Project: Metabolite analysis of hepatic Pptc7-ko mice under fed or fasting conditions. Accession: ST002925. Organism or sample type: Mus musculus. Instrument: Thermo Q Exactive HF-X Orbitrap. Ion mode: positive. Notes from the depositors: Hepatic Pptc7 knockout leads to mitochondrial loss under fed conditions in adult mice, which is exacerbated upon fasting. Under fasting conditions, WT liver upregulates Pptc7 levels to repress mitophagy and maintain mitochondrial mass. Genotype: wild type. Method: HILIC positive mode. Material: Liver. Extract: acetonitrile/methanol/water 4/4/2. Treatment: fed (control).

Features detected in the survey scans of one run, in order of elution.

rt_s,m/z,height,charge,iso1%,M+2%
109,183.069,2.0e6,1,7,-
109,205.050,1.2e6,-,-,-
109,500.348,9.4e5,1,34,-
109,142.123,5.7e5,-,-,-
110,560.263,4.7e5,1,29,-
113,90.055,1.1e6,-,-,-
113,206.066,4.2e5,-,-,-
113,193.108,4.2e5,-,-,-
114,538.281,1.5e6,1,34,-
114,533.326,1.4e6,1,29,-
114,498.288,1.3e6,1,36,-
114,516.299,5.7e5,1,31,-
114,165.113,4.4e5,-,-,-
114,247.156,3.1e5,-,-,-
114,554.255,2.7e5,-,-,-
114,796.527,6.6e5,1,48,-
114,325.285,3.5e5,-,-,-
115,480.278,2.9e6,1,28,4
115,462.267,6.7e5,1,31,-
115,444.383,4.0e5,1,43,-
115,548.285,3.7e5,1,32,-
116,74.061,3.3e5,-,-,-
117,174.149,2.4e5,-,-,-
117,234.041,5.2e5,-,-,-
118,246.152,2.6e6,-,-,-
118,809.523,3.8e5,-,-,-
118,152.038,2.3e5,-,-,-
118,180.102,2.3e5,-,-,-
119,212.059,3.0e6,1,7,5
119,173.067,1.0e6,-,-,-
119,130.050,3.1e5,-,-,-
119,130.061,2.3e5,-,-,-
119,318.193,2.3e5,-,-,-
119,71.061,9.0e5,-,-,-
119,88.076,6.6e5,-,-,-
119,102.055,5.9e5,-,-,-
120,477.304,6.1e5,1,25,-
120,87.056,2.4e5,-,-,-
121,129.066,4.0e5,-,-,-
121,344.316,3.8e5,-,-,-
122,476.301,2.1e6,-,-,-
122,273.254,6.3e5,-,-,-
122,771.566,3.0e5,-,-,-
123,550.266,2.3e6,1,34,5
123,137.059,1.2e6,-,-,-
123,430.368,1.2e6,1,27,-
123,177.088,5.9e5,-,-,-
123,299.269,2.8e5,-,-,-
123,754.538,2.4e5,-,-,-
123,166.097,3.6e5,-,-,-
124,362.326,4.0e5,1,22,-
124,235.119,2.6e5,-,-,-
124,317.189,1.1e6,-,-,-
125,346.274,5.5e5,1,34,-
125,253.137,4.4e5,-,-,-
126,485.359,3.1e6,1,27,5
126,356.352,2.7e6,1,21,-
126,237.160,9.2e5,1,16,-
126,521.335,5.1e5,-,-,-
126,242.113,4.4e5,-,-,-
126,210.087,3.7e5,-,-,-
126,359.371,2.9e5,-,-,-
126,725.531,2.3e5,-,-,-
128,233.100,4.0e5,-,-,-
128,127.087,2.3e5,-,-,-
128,198.080,2.3e5,-,-,-
128,358.368,1.2e6,-,-,-
128,293.191,6.5e5,2,39,-
128,585.375,6.1e5,-,-,-
129,303.173,2.7e5,-,-,-
130,184.170,2.7e5,-,-,-
132,114.066,2.4e6,-,-,-
132,139.050,7.6e5,-,-,-
133,723.484,6.4e5,1,49,-
133,267.816,3.2e5,-,-,-
133,121.040,2.6e5,-,-,-
134,139.050,8.2e5,-,-,-
135,298.163,2.5e5,-,-,-
138,272.295,3.6e5,-,-,-
139,437.193,2.4e6,1,23,-
139,476.301,1.6e6,1,30,-
139,244.263,1.4e6,-,-,-
139,721.507,1.3e6,1,55,-
139,701.409,1.0e6,-,-,-
139,745.557,6.3e5,-,-,-
139,516.299,4.6e5,1,37,-
139,269.182,3.7e5,-,-,-
139,267.033,3.6e5,-,-,-
139,534.329,3.5e5,-,-,-
139,291.272,3.4e5,-,-,-
139,500.348,7.2e5,1,37,-
139,494.566,6.3e5,1,40,-
139,466.534,2.9e5,-,-,-
140,374.363,4.3e5,1,28,-
140,554.255,3.0e5,-,-,-
141,480.278,3.0e6,1,28,-
141,498.288,1.4e6,-,-,-
141,588.409,4.3e5,1,43,-
141,111.519,4.1e5,-,-,-
141,522.598,3.8e5,-,-,-
141,746.562,2.6e5,-,-,-
141,316.176,2.4e5,-,-,-
142,267.825,2.8e5,-,-,-
142,140.046,2.3e5,-,-,-
144,99.056,8.0e5,-,-,-
144,81.045,5.8e5,-,-,-
144,79.990,1.2e6,-,-,-
144,130.159,1.1e6,-,-,-
145,104.993,1.9e6,-,-,-
145,533.326,1.2e6,-,-,-
145,86.097,8.5e5,-,-,-
145,257.099,7.5e5,-,-,-
145,144.066,6.4e5,-,-,-
146,268.388,8.2e5,-,-,-
146,256.300,6.2e5,-,-,-
146,539.284,5.1e5,-,-,-
146,304.285,2.9e5,-,-,-
146,161.092,1.5e6,-,-,-
146,213.121,1.1e6,-,-,-
146,122.071,2.9e5,-,-,-
147,292.139,5.2e5,-,-,-
147,783.395,2.4e5,1,39,-
148,682.308,2.4e6,1,37,10
148,538.281,1.6e6,-,-,-
148,290.269,1.5e6,-,-,-
148,805.378,8.4e5,1,40,-
148,346.331,1.1e6,1,22,-
149,114.066,1.8e6,-,-,-
149,499.292,4.4e5,-,-,-
149,309.131,2.9e5,-,-,-
149,269.101,2.3e6,-,-,-
149,560.263,1.1e6,-,-,-
149,222.152,1.1e6,-,-,-
149,266.088,5.0e5,-,-,-
149,576.237,2.9e5,-,-,-
149,874.564,2.7e5,1,59,-
150,267.817,6.5e5,-,-,-
151,123.941,1.3e6,-,-,-
151,79.990,1.1e6,-,-,-
152,74.097,7.5e5,-,-,-
152,274.568,2.3e5,-,-,-
153,138.128,1.3e6,-,-,-
153,936.720,3.2e5,1,81,-
153,299.269,2.3e5,-,-,-
154,561.266,3.0e5,-,-,-
155,104.993,2.6e6,-,-,-
155,148.993,1.1e6,-,-,-
155,186.185,2.4e5,-,-,-
157,273.254,8.2e5,-,-,-
157,142.123,4.1e5,-,-,-
157,585.375,3.2e5,-,-,-
157,270.243,2.3e5,-,-,-
158,293.191,4.1e5,-,-,-
158,170.118,2.4e5,-,-,-
159,460.269,3.7e5,-,-,-
159,123.056,2.2e6,-,-,-
159,260.258,2.8e5,-,-,-
159,550.266,2.6e5,-,-,-
160,119.086,3.9e5,-,-,-
161,185.165,2.8e5,-,-,-
161,356.352,2.2e6,1,24,-
162,798.508,8.9e5,1,47,-
162,694.496,6.5e5,1,55,-
163,358.368,1.1e6,-,-,-
163,268.181,6.3e5,-,-,-
163,148.982,5.9e5,-,-,-
165,166.098,3.3e5,-,-,-
165,359.371,2.7e5,-,-,-
167,189.073,4.9e5,-,-,-
168,163.123,2.1e6,-,-,-
168,708.512,9.2e5,-,-,-
168,164.956,2.6e5,-,-,-
168,282.279,2.5e5,-,-,-
170,513.536,2.4e5,-,-,-
170,128.107,1.6e6,1,7,-
170,161.092,3.6e5,-,-,-
172,331.340,1.1e6,1,11,-
173,300.290,3.8e5,-,-,-
174,514.284,1.0e6,-,-,-
174,317.324,4.3e5,-,-,-
174,558.247,4.0e5,-,-,-
174,537.269,2.8e5,-,-,-
174,164.126,2.5e5,-,-,-
174,104.993,2.4e6,-,-,-
175,127.073,6.1e5,-,-,-
177,316.321,2.0e6,-,-,-
177,138.128,1.2e6,-,-,-
177,536.265,1.0e6,-,-,-
177,406.203,4.7e5,1,40,-
177,485.504,3.8e5,1,41,-
177,265.191,3.6e5,-,-,-
177,750.521,2.7e5,-,-,-
177,531.310,6.5e5,1,31,-
178,515.287,3.4e5,-,-,-
178,892.694,3.1e5,1,56,-
179,496.273,5.7e5,1,30,-
181,345.221,2.7e5,-,-,-
181,374.363,3.6e5,-,-,-
182,79.990,9.9e5,-,-,-
182,74.097,6.1e5,-,-,-
